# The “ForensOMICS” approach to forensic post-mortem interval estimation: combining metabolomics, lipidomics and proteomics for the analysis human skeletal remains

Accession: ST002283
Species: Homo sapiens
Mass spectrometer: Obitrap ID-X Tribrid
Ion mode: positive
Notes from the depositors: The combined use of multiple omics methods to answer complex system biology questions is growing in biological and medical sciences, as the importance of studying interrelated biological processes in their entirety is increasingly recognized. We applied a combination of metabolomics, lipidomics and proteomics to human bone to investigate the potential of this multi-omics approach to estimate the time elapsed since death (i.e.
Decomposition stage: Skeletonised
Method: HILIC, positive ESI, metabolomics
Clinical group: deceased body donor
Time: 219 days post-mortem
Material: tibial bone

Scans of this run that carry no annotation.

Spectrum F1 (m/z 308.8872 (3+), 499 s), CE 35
mz:596.9029 int:314
mz:435.2551 int:339
mz:420.7438 int:334
mz:285.8702 int:612
mz:257.8756 int:694
mz:200.9539 int:292
mz:174.7484 int:261
mz:173.4646 int:1000
mz:155.8906 int:278
mz:149.7996 int:217
mz:149.3373 int:242
mz:127.8983 int:196
mz:118.9934 int:201
mz:117.2793 int:201
mz:114.6059 int:219
mz:113.8181 int:198
mz:111.8465 int:234
mz:102.1704 int:191
mz:102.1523 int:189

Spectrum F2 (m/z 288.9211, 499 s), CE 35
mz:277.0950 int:369
mz:171.1374 int:1000
mz:144.9735 int:329
mz:121.0398 int:342
mz:116.1396 int:438
mz:97.0843 int:341
mz:90.9762 int:708
mz:72.0157 int:337
mz:57.0696 int:708

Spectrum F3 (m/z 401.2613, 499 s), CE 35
mz:208.9803 int:627
mz:192.0621 int:647
mz:188.8605 int:632
mz:177.1118 int:820
mz:89.0593 int:1000
mz:73.0280 int:718

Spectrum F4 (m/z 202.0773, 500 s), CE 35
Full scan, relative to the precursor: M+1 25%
mz:202.0770 int:364
mz:144.1013 int:1000
mz:84.0804 int:31
mz:58.0649 int:33

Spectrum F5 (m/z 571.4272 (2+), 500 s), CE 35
mz:747.6071 int:121
mz:665.7796 int:135
mz:622.0720 int:125
mz:438.8350 int:146
mz:406.8300 int:124
mz:405.0021 int:141
mz:330.9889 int:104
mz:247.0473 int:106
mz:234.5989 int:117
mz:230.0998 int:104
mz:229.5071 int:123
mz:202.8021 int:104
mz:180.9033 int:104
mz:180.2222 int:108
mz:177.1116 int:162
mz:173.4684 int:215
mz:173.4588 int:1000
mz:137.9424 int:81
mz:134.0886 int:108
mz:133.0853 int:335
mz:132.6366 int:98
mz:130.2658 int:89
mz:127.0449 int:86
mz:121.5257 int:76
mz:114.0234 int:68
mz:112.0349 int:76

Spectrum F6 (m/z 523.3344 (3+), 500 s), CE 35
mz:1373.6160 int:640
mz:1166.3936 int:486
mz:1028.6387 int:572
mz:819.2762 int:453
mz:256.8832 int:529
mz:196.4619 int:477
mz:186.5604 int:391
mz:173.4652 int:785
mz:173.4570 int:983
mz:153.8736 int:387
mz:142.7394 int:387
mz:133.0855 int:1000
mz:131.3194 int:370

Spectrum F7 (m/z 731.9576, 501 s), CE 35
mz:321.3467 int:293
mz:306.2608 int:319
mz:210.1360 int:245
mz:177.1123 int:434
mz:163.9670 int:275
mz:159.0050 int:283
mz:133.0858 int:655
mz:126.0977 int:280
mz:89.8936 int:319
mz:89.0599 int:1000
mz:87.0440 int:342

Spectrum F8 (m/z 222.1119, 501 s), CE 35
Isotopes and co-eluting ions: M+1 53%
mz:222.1116 int:1000
mz:176.8959 int:452
mz:176.0418 int:481
mz:167.8725 int:478
mz:135.0436 int:739
mz:125.0473 int:400
mz:123.0730 int:392
mz:91.0781 int:436
mz:91.0537 int:546
mz:58.0648 int:422
mz:54.0705 int:431

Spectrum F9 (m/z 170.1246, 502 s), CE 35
mz:143.1871 int:526
mz:104.0616 int:1000
mz:84.1178 int:509
mz:82.9441 int:513
mz:73.9234 int:547
mz:58.0649 int:635

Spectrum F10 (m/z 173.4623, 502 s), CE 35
mz:173.4590 int:727
mz:147.3825 int:404
mz:147.3720 int:479
mz:147.3633 int:1000
mz:147.3530 int:513
mz:147.3435 int:332
mz:88.7026 int:344
mz:81.4682 int:327
mz:72.4471 int:350
mz:67.9647 int:350
mz:54.3772 int:341
mz:51.6959 int:377

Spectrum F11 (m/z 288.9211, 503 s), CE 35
mz:260.7630 int:280
mz:255.0426 int:252
mz:228.1386 int:274
mz:200.1523 int:301
mz:173.0502 int:317
mz:171.1370 int:1000
mz:126.1083 int:287
mz:90.9761 int:875
mz:86.1043 int:254
mz:67.9092 int:335
mz:57.0696 int:610

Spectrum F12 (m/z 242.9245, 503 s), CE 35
mz:173.4640 int:1000
mz:173.4566 int:642
mz:110.7861 int:459
mz:107.3400 int:434
mz:99.1787 int:418
mz:91.0588 int:521
mz:86.8972 int:430
mz:81.1255 int:417
mz:68.4884 int:450
mz:63.2653 int:509
mz:57.2977 int:487
mz:56.9147 int:455

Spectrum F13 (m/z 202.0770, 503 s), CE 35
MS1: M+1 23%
mz:202.0769 int:463
mz:144.1012 int:1000
mz:84.0803 int:23
mz:58.0648 int:34

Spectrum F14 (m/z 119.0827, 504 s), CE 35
mz:60.0760 int:690
mz:59.0726 int:427
mz:59.0682 int:1000
mz:58.0648 int:621

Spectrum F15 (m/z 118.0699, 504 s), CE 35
mz:59.0726 int:664
mz:58.0648 int:1000

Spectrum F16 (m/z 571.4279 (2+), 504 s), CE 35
mz:1138.2739 int:417
mz:1129.6346 int:469
mz:874.8231 int:442
mz:839.6766 int:380
mz:649.4269 int:474
mz:619.2681 int:440
mz:486.3803 int:379
mz:361.7755 int:403
mz:351.9416 int:436
mz:276.5851 int:407
mz:268.9765 int:400
mz:224.0985 int:358
mz:205.0011 int:323
mz:199.7620 int:350
mz:193.4903 int:317
mz:173.4595 int:747
mz:152.5219 int:304
mz:147.3815 int:319
mz:147.3718 int:480
mz:147.3615 int:712
mz:147.3516 int:616
mz:147.3424 int:452
mz:136.6121 int:301
mz:133.1596 int:334
mz:133.0852 int:1000
mz:126.5211 int:263

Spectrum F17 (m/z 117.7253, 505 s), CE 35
mz:59.0726 int:401
mz:58.0648 int:1000

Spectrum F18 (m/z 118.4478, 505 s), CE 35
mz:59.0726 int:744
mz:58.0648 int:1000

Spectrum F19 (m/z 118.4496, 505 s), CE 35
mz:59.0726 int:594
mz:58.0648 int:1000

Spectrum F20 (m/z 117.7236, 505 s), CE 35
mz:59.0726 int:389
mz:58.0648 int:1000

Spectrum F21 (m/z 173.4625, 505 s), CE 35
mz:173.4664 int:1000
mz:164.9851 int:315
mz:96.4211 int:317
mz:76.1655 int:351
mz:61.8141 int:313
mz:59.3462 int:299
mz:58.1938 int:319

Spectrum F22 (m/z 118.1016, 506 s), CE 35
mz:59.0726 int:622
mz:58.0648 int:1000

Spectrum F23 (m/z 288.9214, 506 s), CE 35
mz:225.1805 int:285
mz:220.9342 int:400
mz:171.1374 int:1000
mz:120.0964 int:304
mz:117.9896 int:291
mz:100.9546 int:268
mz:90.9762 int:840
mz:74.9853 int:254
mz:57.0695 int:770

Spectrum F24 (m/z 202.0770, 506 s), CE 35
mz:202.0769 int:1000
mz:193.8390 int:31
mz:144.1013 int:98
mz:56.0653 int:37

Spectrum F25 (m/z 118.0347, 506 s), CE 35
mz:59.0726 int:621
mz:58.0648 int:1000

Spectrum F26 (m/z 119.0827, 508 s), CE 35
mz:60.0759 int:595
mz:59.0726 int:397
mz:59.0681 int:1000
mz:58.0648 int:728

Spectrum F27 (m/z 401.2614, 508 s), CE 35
mz:279.2706 int:806
mz:189.9798 int:796
mz:187.1323 int:658
mz:181.0681 int:692
mz:133.0854 int:1000
mz:89.0594 int:958
mz:73.0280 int:724
mz:63.8943 int:751

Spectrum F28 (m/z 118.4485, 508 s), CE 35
mz:59.0726 int:448
mz:58.0648 int:1000

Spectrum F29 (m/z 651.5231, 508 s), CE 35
mz:538.2173 int:471
mz:500.6958 int:453
mz:291.9822 int:470
mz:133.0853 int:613
mz:121.9128 int:425
mz:89.0592 int:1000

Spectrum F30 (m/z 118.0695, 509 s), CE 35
mz:59.0726 int:589
mz:58.0648 int:1000
